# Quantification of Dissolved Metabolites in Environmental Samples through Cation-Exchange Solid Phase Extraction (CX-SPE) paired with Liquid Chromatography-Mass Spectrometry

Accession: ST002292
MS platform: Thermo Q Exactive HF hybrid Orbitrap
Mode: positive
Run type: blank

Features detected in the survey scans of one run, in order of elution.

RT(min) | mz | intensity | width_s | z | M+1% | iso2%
8.42 | 175.098 | 1.8e4 | 47 | - | - | -
8.42 | 239.149 | 1.7e4 | 23 | - | - | -
8.42 | 152.118 | 1.7e4 | 17 | - | - | -
8.42 | 212.322 | 1.6e4 | 12 | - | - | -
8.42 | 153.066 | 1.4e4 | 7 | - | - | -
8.44 | 335.986 | 9.9e4 | 9 | - | - | -
8.44 | 547.073 | 8.9e4 | 10 | - | - | -
8.44 | 337.983 | 8.9e4 | 12 | - | - | -
8.44 | 496.120 | 4.8e4 | 13 | - | - | -
8.44 | 131.045 | 3.4e4 | 10 | - | - | -
8.44 | 279.159 | 2.8e4 | 97 | - | - | -
8.44 | 452.322 | 2.2e4 | 13 | - | - | -
8.44 | 227.235 | 2.2e4 | 31 | - | - | -
8.44 | 398.126 | 1.9e4 | 7 | - | - | -
8.44 | 512.504 | 1.8e4 | 7 | - | - | -
8.44 | 121.076 | 1.6e4 | 27 | - | - | -
8.44 | 211.868 | 1.6e4 | 39 | - | - | -
8.45 | 760.159 | 3.0e4 | 11 | - | - | -
8.45 | 180.109 | 2.4e4 | 46 | - | - | -
8.45 | 132.066 | 2.4e4 | 24 | - | - | -
8.45 | 108.045 | 2.4e4 | 12 | - | - | -
8.45 | 497.620 | 2.3e4 | 9 | - | - | -
8.45 | 154.086 | 2.1e4 | 13 | - | - | -
8.45 | 526.097 | 2.0e4 | 14 | - | - | -
8.45 | 525.099 | 2.0e4 | 7 | - | - | -
8.45 | 163.087 | 1.4e4 | 16 | - | - | -
8.47 | 167.093 | 1.9e4 | 16 | - | - | -
8.47 | 390.575 | 1.8e4 | 8 | - | - | -
8.47 | 144.081 | 1.7e4 | 7 | - | - | -
8.47 | 105.034 | 1.6e4 | 13 | - | - | -
8.49 | 148.097 | 7.2e4 | 20 | - | - | -
8.49 | 88.022 | 2.3e4 | 80 | - | - | -
8.49 | 137.071 | 2.0e4 | 25 | - | - | -
8.49 | 429.199 | 2.0e4 | 16 | - | - | -
8.49 | 131.163 | 1.9e4 | 15 | - | - | -
8.50 | 136.022 | 6.5e4 | 6 | - | - | -
8.50 | 579.278 | 3.9e4 | 123 | - | - | -
8.50 | 153.027 | 3.7e4 | 10 | - | - | -
8.50 | 133.064 | 2.3e4 | 8 | - | - | -
8.50 | 185.165 | 2.0e4 | 35 | - | - | -
8.50 | 411.261 | 1.9e4 | 22 | - | - | -
8.50 | 84.081 | 1.8e4 | 20 | - | - | -
8.52 | 106.053 | 4.8e4 | 9 | - | - | -
8.52 | 110.080 | 2.2e4 | 8 | - | - | -
8.52 | 185.129 | 2.0e4 | 7 | - | - | -
8.52 | 135.044 | 1.9e4 | 21 | - | - | -
8.52 | 406.057 | 1.6e4 | 16 | - | - | -
8.53 | 298.176 | 1.8e4 | 16 | - | - | -
8.53 | 158.097 | 1.6e4 | 16 | - | - | -
8.55 | 133.064 | 3.0e4 | 8 | - | - | -
8.56 | 551.211 | 2.5e4 | 18 | - | - | -
8.56 | 659.288 | 1.9e4 | 9 | - | - | -
8.56 | 207.124 | 1.8e4 | 7 | - | - | -
8.58 | 132.056 | 1.8e4 | 16 | - | - | -
8.58 | 115.123 | 1.7e4 | 9 | - | - | -
8.59 | 198.149 | 2.0e4 | 13 | - | - | -
8.59 | 233.915 | 1.7e4 | 21 | - | - | -
8.59 | 89.108 | 1.7e4 | 30 | - | - | -
8.59 | 189.066 | 1.6e4 | 12 | - | - | -
8.59 | 156.102 | 1.5e4 | 12 | - | - | -
8.61 | 340.123 | 7.3e4 | 31 | - | - | -
8.61 | 456.156 | 2.7e4 | 39 | - | - | -
8.61 | 463.136 | 1.9e4 | 14 | - | - | -
8.61 | 261.121 | 1.9e4 | 12 | - | - | -
8.61 | 561.082 | 1.6e4 | 6 | - | - | -
8.61 | 351.992 | 1.5e4 | 9 | - | - | -
8.61 | 153.102 | 1.5e4 | 25 | - | - | -
8.63 | 439.211 | 4.3e4 | 127 | - | - | -
8.63 | 90.056 | 2.9e4 | 64 | - | - | -
8.63 | 396.169 | 2.4e4 | 14 | - | - | -
8.63 | 188.129 | 2.4e4 | 24 | - | - | -
8.63 | 138.969 | 2.4e4 | 29 | - | - | -
8.63 | 281.150 | 2.1e4 | 17 | - | - | -
8.63 | 154.061 | 1.8e4 | 9 | - | - | -
8.63 | 252.025 | 1.8e4 | 12 | - | - | -
8.63 | 229.199 | 1.7e4 | 6 | - | - | -
8.63 | 91.042 | 1.6e4 | 12 | - | - | -
8.63 | 113.046 | 1.5e4 | 21 | - | - | -
8.64 | 299.197 | 4.3e4 | 15 | - | - | -
8.64 | 504.124 | 3.5e4 | 22 | - | - | -
8.64 | 315.301 | 2.0e4 | 17 | - | - | -
8.64 | 300.201 | 1.6e4 | 10 | - | - | -
8.64 | 313.997 | 1.5e4 | 13 | - | - | -
8.64 | 173.092 | 1.5e4 | 7 | - | - | -
8.66 | 82.946 | 2.0e4 | 22 | - | - | -
8.67 | 224.128 | 2.7e4 | 22 | - | - | -
8.67 | 580.688 | 2.3e4 | 19 | - | - | -
8.67 | 97.065 | 2.2e4 | 12 | - | - | -
8.67 | 452.322 | 2.2e4 | 17 | - | - | -
8.67 | 176.140 | 1.9e4 | 19 | - | - | -
8.67 | 525.106 | 1.9e4 | 15 | - | - | -
8.67 | 658.252 | 1.8e4 | 18 | - | - | -
8.67 | 331.202 | 1.7e4 | 22 | - | - | -
8.67 | 312.144 | 1.5e4 | 8 | - | - | -
8.67 | 421.174 | 1.4e4 | 4 | - | - | -
8.69 | 85.040 | 2.1e4 | 12 | - | - | -
8.69 | 245.096 | 2.0e4 | 16 | - | - | -
8.69 | 182.081 | 1.6e4 | 22 | - | - | -
8.70 | 106.053 | 5.5e4 | 11 | - | - | -
8.70 | 78.956 | 2.9e4 | 142 | - | - | -
